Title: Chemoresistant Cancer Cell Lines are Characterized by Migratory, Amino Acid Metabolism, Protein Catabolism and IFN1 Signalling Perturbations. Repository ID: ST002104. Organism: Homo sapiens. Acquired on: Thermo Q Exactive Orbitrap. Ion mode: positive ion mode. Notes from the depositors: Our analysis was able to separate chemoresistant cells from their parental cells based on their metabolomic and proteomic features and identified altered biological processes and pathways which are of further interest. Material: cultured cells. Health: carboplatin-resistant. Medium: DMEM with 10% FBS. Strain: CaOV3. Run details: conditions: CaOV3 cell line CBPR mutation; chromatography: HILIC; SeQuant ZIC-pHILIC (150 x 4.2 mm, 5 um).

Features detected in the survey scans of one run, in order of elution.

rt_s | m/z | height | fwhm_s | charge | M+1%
937 | 506.724 | 9.3e5 | 10 | - | -
937 | 562.684 | 9.2e5 | 6 | - | -
937 | 910.561 | 9.2e5 | 4 | - | -
938 | 227.945 | 3.5e6 | 7 | - | -
938 | 448.812 | 3.1e6 | 8 | - | -
938 | 450.810 | 3.0e6 | 8 | - | -
938 | 306.871 | 2.8e6 | 10 | - | -
938 | 342.822 | 2.8e6 | 8 | - | -
938 | 386.812 | 2.7e6 | 7 | - | -
938 | 364.830 | 2.5e6 | 10 | - | -
938 | 388.809 | 2.5e6 | 10 | - | -
938 | 308.868 | 1.9e6 | 9 | - | -
938 | 590.752 | 1.8e6 | 5 | - | -
938 | 676.732 | 1.8e6 | 5 | - | -
938 | 530.751 | 1.8e6 | 5 | - | -
938 | 876.630 | 1.6e6 | 4 | - | -
938 | 506.772 | 1.6e6 | 8 | - | -
938 | 594.748 | 1.5e6 | 5 | - | -
938 | 734.690 | 1.4e6 | 5 | - | -
938 | 466.752 | 1.2e6 | 5 | - | -
938 | 460.738 | 1.1e6 | 6 | - | -
938 | 674.735 | 1.1e6 | 5 | - | -
938 | 672.691 | 1.0e6 | 6 | - | -
938 | 346.817 | 1.0e6 | 5 | - | -
938 | 710.663 | 1.0e6 | 6 | - | -
938 | 390.805 | 9.5e5 | 8 | - | -
938 | 646.666 | 8.9e5 | 5 | - | -
938 | 614.730 | 8.7e5 | 6 | - | -
939 | 188.909 | 5.3e6 | 9 | - | -
939 | 330.850 | 3.9e6 | 6 | - | -
939 | 390.853 | 3.4e6 | 6 | - | -
939 | 616.776 | 3.0e6 | 5 | - | -
939 | 476.833 | 3.0e6 | 6 | 2 | 34
939 | 408.793 | 3.0e6 | 6 | - | -
939 | 414.833 | 2.9e6 | 6 | - | -
939 | 410.790 | 2.7e6 | 7 | - | -
939 | 344.819 | 2.7e6 | 8 | - | -
939 | 534.792 | 2.5e6 | 6 | - | -
939 | 532.795 | 2.5e6 | 6 | - | -
939 | 618.773 | 2.4e6 | 6 | - | -
939 | 146.165 | 2.2e6 | 191 | - | -
939 | 470.794 | 2.1e6 | 6 | - | -
939 | 472.791 | 2.1e6 | 6 | - | -
939 | 392.850 | 2.0e6 | 6 | - | -
939 | 399.144 | 1.8e6 | 4 | - | -
939 | 554.777 | 1.7e6 | 5 | - | -
939 | 638.758 | 1.7e6 | 5 | - | -
939 | 818.672 | 1.7e6 | 5 | - | -
939 | 468.750 | 1.6e6 | 6 | - | -
939 | 760.714 | 1.5e6 | 5 | - | -
939 | 206.055 | 1.5e6 | 43 | - | -
939 | 412.788 | 1.3e6 | 6 | - | -
939 | 700.761 | 1.3e6 | 5 | - | -
939 | 844.696 | 1.3e6 | 4 | - | -
939 | 128.967 | 1.2e6 | 7 | - | -
939 | 648.711 | 1.2e6 | 6 | - | -
939 | 902.654 | 1.2e6 | 5 | - | -
939 | 620.771 | 1.1e6 | 5 | - | -
939 | 288.857 | 1.1e6 | 5 | - | -
939 | 450.783 | 1.0e6 | 6 | - | -
939 | 986.638 | 9.8e5 | 4 | - | -
939 | 325.896 | 9.6e5 | 6 | - | -
939 | 492.776 | 9.5e5 | 4 | - | -
939 | 612.734 | 9.4e5 | 5 | - | -
939 | 842.697 | 8.7e5 | 5 | - | -
940 | 352.832 | 5.1e6 | 6 | - | -
940 | 474.836 | 4.8e6 | 6 | - | -
940 | 412.835 | 3.4e6 | 6 | - | -
940 | 390.827 | 3.2e6 | 5 | - | -
940 | 496.820 | 2.9e6 | 5 | - | -
940 | 642.800 | 2.9e6 | 5 | - | -
940 | 392.825 | 2.5e6 | 5 | - | -
940 | 498.817 | 2.3e6 | 5 | - | -
940 | 664.782 | 2.3e6 | 5 | - | -
940 | 456.799 | 2.1e6 | 5 | - | -
940 | 434.817 | 2.0e6 | 5 | - | -
940 | 560.815 | 1.9e6 | 6 | - | -
940 | 640.756 | 1.7e6 | 5 | - | -
940 | 556.774 | 1.6e6 | 5 | - | -
940 | 582.797 | 1.6e6 | 5 | - | -
940 | 786.738 | 1.5e6 | 5 | - | -
940 | 333.909 | 1.4e6 | 7 | - | -
940 | 928.677 | 1.4e6 | 4 | - | -
940 | 702.755 | 1.3e6 | 5 | - | -
940 | 870.720 | 1.3e6 | 4 | - | -
940 | 1012.659 | 1.3e6 | 3 | - | -
940 | 436.815 | 1.3e6 | 5 | - | -
940 | 868.722 | 1.3e6 | 5 | - | -
940 | 784.742 | 1.2e6 | 5 | - | -
940 | 954.702 | 1.2e6 | 4 | - | -
940 | 758.717 | 1.1e6 | 7 | - | -
941 | 376.859 | 5.1e6 | 7 | - | -
941 | 332.895 | 4.6e6 | 8 | - | -
941 | 416.877 | 3.6e6 | 7 | - | -
941 | 272.891 | 3.5e6 | 6 | - | -
941 | 558.818 | 3.5e6 | 5 | - | -
941 | 356.874 | 2.8e6 | 8 | - | -
941 | 580.800 | 2.7e6 | 5 | - | -
941 | 248.912 | 2.4e6 | 9 | - | -
941 | 267.937 | 2.0e6 | 6 | - | -
941 | 644.797 | 1.8e6 | 6 | - | -
941 | 726.783 | 1.8e6 | 5 | - | -
941 | 810.766 | 1.8e6 | 5 | - | -
941 | 728.780 | 1.8e6 | 5 | - | -
941 | 666.780 | 1.7e6 | 5 | - | -
941 | 952.705 | 1.6e6 | 4 | - | -
941 | 812.761 | 1.6e6 | 5 | - | -
941 | 341.885 | 1.5e6 | 11 | - | -
941 | 894.747 | 1.4e6 | 5 | - | -
941 | 748.764 | 1.4e6 | 4 | - | -
941 | 334.892 | 1.4e6 | 9 | - | -
941 | 458.796 | 1.4e6 | 5 | - | -
941 | 978.730 | 1.2e6 | 5 | - | -
941 | 378.856 | 1.2e6 | 7 | - | -
941 | 235.922 | 1.1e6 | 8 | - | -
941 | 518.800 | 9.9e5 | 5 | - | -
941 | 343.881 | 9.9e5 | 4 | - | -
941 | 602.783 | 9.5e5 | 4 | - | -
941 | 177.962 | 9.4e5 | 6 | - | -
941 | 750.761 | 9.0e5 | 4 | - | -
941 | 447.850 | 8.8e5 | 31 | - | -
942 | 584.842 | 4.8e6 | 6 | - | -
942 | 438.859 | 4.8e6 | 7 | - | -
942 | 522.842 | 4.7e6 | 6 | - | -
942 | 668.824 | 4.4e6 | 6 | - | -
942 | 606.824 | 3.9e6 | 6 | - | -
942 | 275.950 | 3.7e6 | 10 | - | -
942 | 460.841 | 3.3e6 | 6 | - | -
942 | 752.804 | 2.7e6 | 6 | 1 | 18
942 | 836.786 | 2.7e6 | 7 | - | -
942 | 438.833 | 2.4e6 | 6 | - | -
942 | 283.926 | 2.0e6 | 6 | - | -
942 | 513.891 | 1.9e6 | 5 | - | -
942 | 389.890 | 1.8e6 | 5 | - | -
942 | 628.805 | 1.8e6 | 6 | - | -
942 | 586.839 | 1.7e6 | 5 | - | -
942 | 504.805 | 1.5e6 | 6 | - | -
942 | 440.857 | 1.5e6 | 6 | - | -
942 | 692.803 | 1.5e6 | 8 | - | -
942 | 418.874 | 1.4e6 | 5 | - | -
942 | 367.908 | 1.3e6 | 7 | - | -
942 | 482.823 | 1.2e6 | 5 | - | -
942 | 1062.710 | 1.2e6 | 5 | - | -
942 | 608.821 | 1.2e6 | 5 | - | -
942 | 655.832 | 9.3e5 | 5 | - | -
942 | 217.954 | 9.1e5 | 6 | - | -
943 | 690.805 | 3.5e6 | 6 | - | -
943 | 130.958 | 2.7e6 | 45 | - | -
943 | 323.918 | 2.4e6 | 5 | - | -
943 | 774.787 | 2.1e6 | 6 | - | -
943 | 120.003 | 2.1e6 | 9 | - | -
943 | 920.772 | 2.0e6 | 5 | - | -
943 | 858.768 | 2.0e6 | 6 | - | -
943 | 524.839 | 1.7e6 | 6 | - | -
943 | 1004.754 | 1.7e6 | 6 | - | -
943 | 849.819 | 1.6e6 | 8 | - | -
943 | 544.827 | 1.6e6 | 6 | - | -
943 | 597.873 | 1.5e6 | 10 | - | -
943 | 703.836 | 1.4e6 | 5 | - | -
943 | 1110.715 | 1.3e6 | 6 | - | -
943 | 838.787 | 1.2e6 | 5 | - | -
943 | 670.821 | 1.2e6 | 6 | - | -
943 | 462.839 | 1.2e6 | 5 | - | -
943 | 429.883 | 1.1e6 | 7 | - | -
943 | 535.875 | 1.1e6 | 5 | - | -
943 | 619.854 | 1.0e6 | 6 | - | -
943 | 776.787 | 9.7e5 | 5 | - | -
943 | 712.786 | 9.2e5 | 5 | - | -
943 | 495.855 | 9.2e5 | 5 | - | -
943 | 451.891 | 8.9e5 | 4 | - | -
944 | 381.914 | 2.1e6 | 8 | - | -
944 | 415.914 | 2.0e6 | 10 | - | -
944 | 681.855 | 1.6e6 | 8 | - | -
944 | 765.838 | 1.3e6 | 6 | - | -
944 | 787.814 | 1.2e6 | 5 | - | -
944 | 1088.733 | 1.2e6 | 7 | - | -
944 | 871.794 | 1.2e6 | 5 | - | -
944 | 359.932 | 1.1e6 | 8 | - | -
944 | 337.951 | 1.1e6 | 6 | - | -
944 | 933.801 | 1.1e6 | 5 | - | -
944 | 128.991 | 9.8e5 | 15 | - | -
944 | 393.932 | 4.8e6 | 10 | - | -
944 | 176.103 | 3.1e6 | 13 | - | -
944 | 315.942 | 2.6e6 | 9 | - | -
944 | 455.933 | 2.5e6 | 9 | - | -
944 | 477.918 | 2.5e6 | 10 | - | -
944 | 443.913 | 1.4e6 | 7 | - | -
944 | 589.898 | 1.3e6 | 10 | - | -
944 | 835.824 | 1.0e6 | 7 | - | -
945 | 309.950 | 3.2e6 | 8 | - | -
945 | 225.968 | 2.7e6 | 11 | - | -
945 | 362.743 | 2.4e6 | 45 | - | -
945 | 499.897 | 2.3e6 | 10 | - | -
945 | 875.844 | 2.0e6 | 9 | - | -
945 | 667.862 | 2.0e6 | 10 | - | -
945 | 1043.811 | 1.7e6 | 10 | - | -
945 | 712.355 | 1.7e6 | 9 | - | -
945 | 959.825 | 1.7e6 | 10 | - | -
945 | 1149.774 | 1.7e6 | 9 | - | -
945 | 779.834 | 1.4e6 | 33 | - | -
945 | 543.861 | 1.3e6 | 8 | - | -
945 | 487.871 | 1.2e6 | 25 | - | -
946 | 437.896 | 5.2e6 | 8 | - | -
946 | 707.879 | 4.2e6 | 9 | - | -
946 | 645.879 | 4.1e6 | 9 | - | -
946 | 729.861 | 3.9e6 | 9 | - | -
946 | 813.843 | 3.3e6 | 10 | - | -
946 | 371.924 | 3.3e6 | 10 | - | -
946 | 791.862 | 3.2e6 | 9 | - | -
946 | 897.825 | 2.8e6 | 10 | - | -
946 | 702.496 | 2.7e6 | 61 | - | -
946 | 981.807 | 1.8e6 | 9 | - | -
946 | 681.353 | 1.4e6 | 13 | - | -
946 | 751.841 | 1.2e6 | 12 | - | -
946 | 933.300 | 1.2e6 | 7 | - | -
946 | 236.922 | 1.1e6 | 22 | - | -
946 | 1017.282 | 9.2e5 | 5 | - | -
946 | 880.316 | 9.2e5 | 14 | - | -
947 | 561.897 | 4.5e6 | 10 | 1 | 10
947 | 623.897 | 3.2e6 | 11 | - | -
947 | 128.944 | 2.4e6 | 44 | - | -
947 | 477.884 | 1.9e6 | 9 | - | -
947 | 807.327 | 1.7e6 | 8 | - | -
947 | 754.345 | 1.5e6 | 10 | - | -
947 | 583.881 | 1.4e6 | 9 | - | -
947 | 1065.790 | 1.4e6 | 9 | - | -
947 | 765.336 | 1.4e6 | 12 | - | -
947 | 628.372 | 1.4e6 | 8 | - | -
947 | 1127.790 | 1.3e6 | 9 | - | -
947 | 689.842 | 1.2e6 | 11 | - | -
947 | 605.860 | 1.0e6 | 7 | - | -
947 | 696.853 | 1.0e6 | 25 | - | -
947 | 919.806 | 9.4e5 | 10 | - | -
948 | 255.978 | 4.4e6 | 12 | - | -
948 | 128.946 | 2.9e6 | 6 | - | -
948 | 128.936 | 2.2e6 | 16 | - | -
948 | 796.335 | 1.6e6 | 10 | - | -
948 | 190.006 | 1.4e6 | 10 | - | -
948 | 838.326 | 1.2e6 | 12 | - | -
948 | 891.309 | 1.1e6 | 7 | - | -
948 | 382.905 | 1.1e6 | 35 | - | -
948 | 1233.749 | 9.7e5 | 14 | - | -
948 | 277.960 | 9.2e5 | 12 | - | -
948 | 927.836 | 8.7e5 | 9 | - | -
948 | 1028.269 | 8.7e5 | 5 | - | -
949 | 339.960 | 2.5e6 | 13 | - | -
949 | 295.971 | 2.1e6 | 11 | - | -
949 | 670.364 | 1.6e6 | 10 | - | -
949 | 723.345 | 1.6e6 | 12 | - | -
949 | 849.318 | 1.5e6 | 8 | - | -
949 | 639.364 | 1.4e6 | 9 | - | -
949 | 317.979 | 1.1e6 | 14 | - | -
950 | 150.014 | 3.4e6 | 11 | - | -
950 | 171.996 | 2.9e6 | 11 | - | -
950 | 569.925 | 2.7e6 | 12 | - | -
950 | 423.942 | 2.1e6 | 11 | - | -
950 | 737.890 | 1.3e6 | 10 | - | -
950 | 401.961 | 1.3e6 | 11 | - | -
950 | 975.291 | 1.2e6 | 9 | - | -
950 | 467.907 | 1.1e6 | 12 | - | -
950 | 597.372 | 9.3e5 | 7 | - | -
951 | 361.942 | 2.6e6 | 11 | - | -
951 | 128.967 | 1.8e6 | 22 | - | -
951 | 653.908 | 1.4e6 | 12 | - | -
951 | 161.129 | 1.4e6 | 15 | - | -
951 | 507.925 | 1.4e6 | 12 | - | -
951 | 128.973 | 1.4e6 | 20 | - | -
951 | 759.872 | 1.1e6 | 12 | - | -
952 | 611.870 | 1.8e6 | 31 | 1 | 52
952 | 675.889 | 1.5e6 | 11 | - | -
952 | 591.908 | 1.4e6 | 14 | - | -
952 | 485.944 | 1.4e6 | 10 | - | -
952 | 843.853 | 1.2e6 | 12 | - | -
952 | 445.925 | 1.0e6 | 14 | - | -
952 | 298.923 | 9.8e5 | 25 | - | -
952 | 738.350 | 9.7e5 | 8 | - | -
953 | 1242.705 | 1.5e6 | 20 | - | -
953 | 634.852 | 9.3e5 | 28 | - | -
954 | 550.870 | 1.2e6 | 30 | - | -
954 | 1115.762 | 1.2e6 | 33 | - | -
954 | 863.816 | 1.1e6 | 30 | 2 | 70
954 | 906.775 | 2.9e6 | 29 | - | -
954 | 549.870 | 1.9e6 | 31 | - | -
954 | 760.792 | 1.6e6 | 26 | - | -
954 | 1094.748 | 1.6e6 | 18 | - | -
954 | 1021.759 | 1.3e6 | 10 | - | -
954 | 804.757 | 9.1e5 | 25 | - | -
955 | 208.939 | 4.0e6 | 35 | - | -
955 | 592.833 | 3.5e6 | 29 | - | -
955 | 530.828 | 2.9e6 | 29 | - | -
955 | 128.964 | 2.6e6 | 43 | - | -
955 | 698.794 | 2.4e6 | 24 | - | -
955 | 915.794 | 1.8e6 | 24 | - | -
955 | 170.950 | 9.6e5 | 34 | - | -
956 | 663.848 | 3.0e6 | 23 | - | -
956 | 990.758 | 2.3e6 | 25 | - | -
956 | 727.820 | 2.0e6 | 26 | - | -
957 | 192.033 | 5.0e6 | 16 | - | -
957 | 822.793 | 4.2e6 | 25 | - | -
957 | 758.820 | 3.8e6 | 24 | 1 | 14
957 | 789.820 | 3.2e6 | 22 | - | -
957 | 926.786 | 2.9e6 | 22 | - | -
957 | 895.785 | 1.8e6 | 13 | - | -
957 | 636.792 | 1.8e6 | 25 | - | -
957 | 957.784 | 1.7e6 | 18 | - | -
957 | 146.027 | 1.1e6 | 16 | - | -
957 | 1147.730 | 1.0e6 | 18 | - | -
957 | 916.295 | 9.5e5 | 18 | - | -
957 | 885.296 | 9.3e5 | 16 | - | -
958 | 1220.725 | 5.5e6 | 24 | 1 | 21
958 | 358.893 | 4.2e6 | 32 | - | -
958 | 676.810 | 4.0e6 | 28 | 1 | 12
958 | 747.830 | 3.6e6 | 23 | - | -
958 | 873.803 | 3.0e6 | 20 | - | -
958 | 928.756 | 1.4e6 | 15 | - | -
958 | 1063.747 | 1.2e6 | 21 | - | -
958 | 214.015 | 1.0e6 | 18 | - | -
958 | 1041.766 | 1.0e6 | 16 | - | -
958 | 832.314 | 9.8e5 | 20 | - | -
959 | 831.812 | 2.8e6 | 23 | - | -
959 | 128.946 | 2.5e6 | 15 | - | -
959 | 1178.731 | 1.5e6 | 14 | - | -
959 | 999.776 | 1.4e6 | 13 | - | -
959 | 658.775 | 1.1e6 | 25 | - | -
960 | 769.811 | 2.1e6 | 16 | - | -
960 | 1198.743 | 2.1e6 | 25 | - | -
960 | 937.777 | 1.8e6 | 10 | - | -
960 | 147.998 | 1.3e6 | 42 | - | -
960 | 1105.741 | 1.3e6 | 11 | - | -
960 | 782.774 | 1.3e6 | 23 | - | -
960 | 969.278 | 1.2e6 | 25 | - | -
960 | 128.993 | 1.1e6 | 24 | - | -
960 | 844.774 | 1.0e6 | 14 | - | -
960 | 320.905 | 9.5e5 | 36 | - | -
960 | 717.332 | 9.3e5 | 23 | - | -
960 | 203.053 | 8.9e5 | 28 | - | -
961 | 842.802 | 3.4e6 | 22 | - | -
961 | 152.949 | 3.2e6 | 30 | - | -
961 | 132.077 | 1.7e6 | 61 | - | -
961 | 465.887 | 1.6e6 | 28 | - | -
961 | 154.947 | 1.5e6 | 28 | - | -
961 | 1053.258 | 1.1e6 | 14 | 2 | 99
961 | 1189.722 | 9.4e5 | 21 | - | -
962 | 738.812 | 5.5e6 | 26 | - | -
962 | 508.847 | 4.5e6 | 30 | - | -
962 | 552.809 | 3.9e6 | 32 | - | -
962 | 674.838 | 3.0e6 | 23 | - | -
962 | 811.802 | 2.4e6 | 17 | - | -
962 | 614.810 | 2.3e6 | 26 | - | -
962 | 1010.769 | 2.1e6 | 22 | - | -
962 | 1158.723 | 1.9e6 | 19 | - | -
962 | 643.838 | 1.6e6 | 25 | - | -
962 | 601.848 | 1.4e6 | 22 | - | -
962 | 403.886 | 9.6e5 | 28 | - | -
963 | 486.839 | 2.7e6 | 31 | - | -
963 | 685.829 | 2.0e6 | 19 | - | -
963 | 853.792 | 1.9e6 | 22 | - | -
963 | 633.851 | 1.7e6 | 30 | - | -
963 | 979.765 | 1.2e6 | 21 | - | -
963 | 1116.748 | 1.0e6 | 16 | - | -
963 | 1231.712 | 1.0e6 | 19 | - | -
964 | 1074.739 | 2.4e6 | 21 | - | -
964 | 720.774 | 1.1e6 | 23 | - | -
964 | 398.885 | 9.7e5 | 31 | - | -
964 | 759.321 | 8.7e5 | 27 | - | -
964 | 621.856 | 2.1e6 | 23 | - | -
964 | 404.233 | 1.2e6 | 38 | - | -
964 | 801.312 | 1.2e6 | 25 | - | -
964 | 276.915 | 9.2e5 | 38 | - | -
965 | 190.954 | 1.1e6 | 8 | - | -
965 | 571.851 | 9.5e5 | 33 | - | -
967 | 128.970 | 2.4e6 | 14 | - | -
967 | 137.050 | 1.7e6 | 13 | - | -
967 | 128.936 | 1.6e6 | 15 | - | -
967 | 641.299 | 1.3e6 | 16 | 1 | 41
967 | 579.866 | 9.0e5 | 16 | - | -
968 | 705.839 | 3.5e6 | 23 | - | -
968 | 590.857 | 1.5e6 | 7 | - | -
969 | 137.055 | 1.8e6 | 15 | - | -
969 | 395.215 | 1.7e6 | 44 | - | -
969 | 128.939 | 1.6e6 | 17 | - | -
970 | 259.025 | 1.4e6 | 31 | - | -
971 | 706.512 | 1.0e6 | 9 | - | -
972 | 352.253 | 2.1e6 | 42 | - | -
972 | 137.091 | 1.2e6 | 7 | - | -
974 | 617.948 | 1.5e6 | 16 | - | -
974 | 774.787 | 1.2e6 | 10 | - | -
974 | 398.840 | 1.1e6 | 11 | - | -
974 | 618.199 | 1.1e6 | 38 | - | -
974 | 1172.716 | 9.2e5 | 8 | - | -
974 | 706.083 | 2.4e6 | 4 | - | -
974 | 690.805 | 2.1e6 | 8 | - | -
974 | 752.805 | 2.0e6 | 9 | - | -
974 | 164.074 | 2.0e6 | 16 | - | -
974 | 836.787 | 1.6e6 | 11 | - | -
974 | 460.841 | 1.4e6 | 11 | - | -
974 | 1088.732 | 9.7e5 | 8 | - | -
975 | 584.842 | 2.7e6 | 11 | - | -
975 | 416.877 | 2.4e6 | 14 | - | -
975 | 204.923 | 2.3e6 | 15 | - | -
